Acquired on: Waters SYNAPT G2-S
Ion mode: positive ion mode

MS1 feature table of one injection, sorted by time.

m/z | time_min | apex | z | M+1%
277.1048 | 6.55 | 8.9e2 | - | -
230.1580 | 6.55 | 8.9e2 | - | -
271.2033 | 6.55 | 6.8e2 | - | -
241.9982 | 6.64 | 6.3e3 | - | -
149.0597 | 6.64 | 6.2e3 | - | -
204.0328 | 6.64 | 6.1e3 | - | -
210.0502 | 6.64 | 6.0e3 | - | -
131.0492 | 6.64 | 4.4e3 | - | -
423.1609 | 6.64 | 3.3e3 | - | -
416.2607 | 6.64 | 3.1e3 | - | -
467.1870 | 6.64 | 2.9e3 | - | -
121.0649 | 6.64 | 2.7e3 | - | -
678.4162 | 6.64 | 2.6e3 | - | -
226.1801 | 6.64 | 2.4e3 | - | -
759.5672 | 6.64 | 2.0e3 | - | -
209.1322 | 6.64 | 1.6e3 | - | -
784.5795 | 6.64 | 1.5e3 | - | -
523.3545 | 6.64 | 1.2e3 | - | -
288.1807 | 6.64 | 1.1e3 | - | -
307.2004 | 6.64 | 9.2e2 | - | -
574.1979 | 6.70 | 9.8e3 | - | -
645.3299 | 6.70 | 9.4e3 | - | -
191.0849 | 6.70 | 7.1e3 | - | -
185.0977 | 6.70 | 5.8e3 | - | -
264.0539 | 6.70 | 4.5e3 | - | -
710.1203 | 6.70 | 4.4e3 | - | -
379.1350 | 6.70 | 3.3e3 | - | -
215.1388 | 6.70 | 2.6e3 | - | -
806.5556 | 6.70 | 1.9e3 | - | -
721.5010 | 6.70 | 1.9e3 | 1 | 54
498.2869 | 6.70 | 1.8e3 | - | -
126.0228 | 6.70 | 1.4e3 | - | -
634.3058 | 6.70 | 1.3e3 | - | -
553.3330 | 6.70 | 1.3e3 | - | -
663.4449 | 6.70 | 1.2e3 | - | -
429.2376 | 6.70 | 1.1e3 | - | -
612.1770 | 6.70 | 1.1e3 | - | -
780.5500 | 6.70 | 1.1e3 | - | -
305.1857 | 6.70 | 1.1e3 | - | -
673.3432 | 6.70 | 9.8e2 | - | -
701.4087 | 6.70 | 6.9e2 | - | -
621.3298 | 6.78 | 4.1e3 | - | -
282.0490 | 6.78 | 3.6e3 | - | -
303.1697 | 6.78 | 2.0e3 | - | -
617.3264 | 6.78 | 1.9e3 | - | -
470.2630 | 6.78 | 1.8e3 | - | -
133.0855 | 6.78 | 1.3e3 | - | -
142.0652 | 6.84 | 8.4e3 | - | -
179.0676 | 6.84 | 5.4e3 | - | -
130.0651 | 6.84 | 4.0e3 | - | -
117.0572 | 6.84 | 3.8e3 | - | -
249.0606 | 6.84 | 3.4e3 | - | -
333.0667 | 6.84 | 3.4e3 | - | -
112.1124 | 6.84 | 2.9e3 | - | -
761.3026 | 6.84 | 2.5e3 | - | -
361.1001 | 6.84 | 1.8e3 | - | -
759.5756 | 6.84 | 1.4e3 | - | -
361.0618 | 6.84 | 1.1e3 | - | -
354.1855 | 6.92 | 1.8e3 | - | -
102.0550 | 6.92 | 1.8e3 | - | -
136.0761 | 6.92 | 1.7e3 | - | -
192.0652 | 6.92 | 1.6e3 | - | -
222.1699 | 6.92 | 1.5e3 | - | -
553.2926 | 6.92 | 1.5e3 | - | -
415.2518 | 6.92 | 1.1e3 | - | -
142.0864 | 6.92 | 8.3e2 | - | -
377.0946 | 6.98 | 7.6e3 | - | -
638.1923 | 6.98 | 5.0e3 | 1 | 32
332.2060 | 6.98 | 4.2e3 | - | -
241.9976 | 6.98 | 3.8e3 | - | -
284.3309 | 6.98 | 3.1e3 | - | -
360.0784 | 7.04 | 5.1e3 | - | -
134.1177 | 7.04 | 4.4e3 | - | -
520.3366 | 7.04 | 4.4e3 | 1 | 36
112.8958 | 7.04 | 3.8e3 | - | -
381.2500 | 7.04 | 3.4e3 | - | -
176.0656 | 7.04 | 3.2e3 | - | -
834.2441 | 7.04 | 2.9e3 | 1 | 66
200.1754 | 7.04 | 2.4e3 | - | -
255.0918 | 7.04 | 2.1e3 | - | -
114.8930 | 7.04 | 1.9e3 | - | -
285.1661 | 7.04 | 1.7e3 | - | -
266.1607 | 7.04 | 1.6e3 | - | -
323.0864 | 7.04 | 1.3e3 | - | -
129.1025 | 7.04 | 1.3e3 | - | -
171.1489 | 7.04 | 1.3e3 | - | -
284.1348 | 7.04 | 1.2e3 | - | -
252.0518 | 7.04 | 1.1e3 | - | -
541.2584 | 7.04 | 1.1e3 | - | -
111.0919 | 7.04 | 1.0e3 | - | -
439.1928 | 7.04 | 9.7e2 | - | -
664.4569 | 7.04 | 9.5e2 | - | -
761.3853 | 7.04 | 9.3e2 | - | -
136.0617 | 7.04 | 9.0e2 | - | -
308.2186 | 7.04 | 8.7e2 | - | -
149.0235 | 7.04 | 7.4e2 | - | -
371.2271 | 7.04 | 7.1e2 | - | -
357.2489 | 7.13 | 6.9e3 | - | -
558.2937 | 7.13 | 5.9e3 | - | -
562.3233 | 7.13 | 5.4e3 | - | -
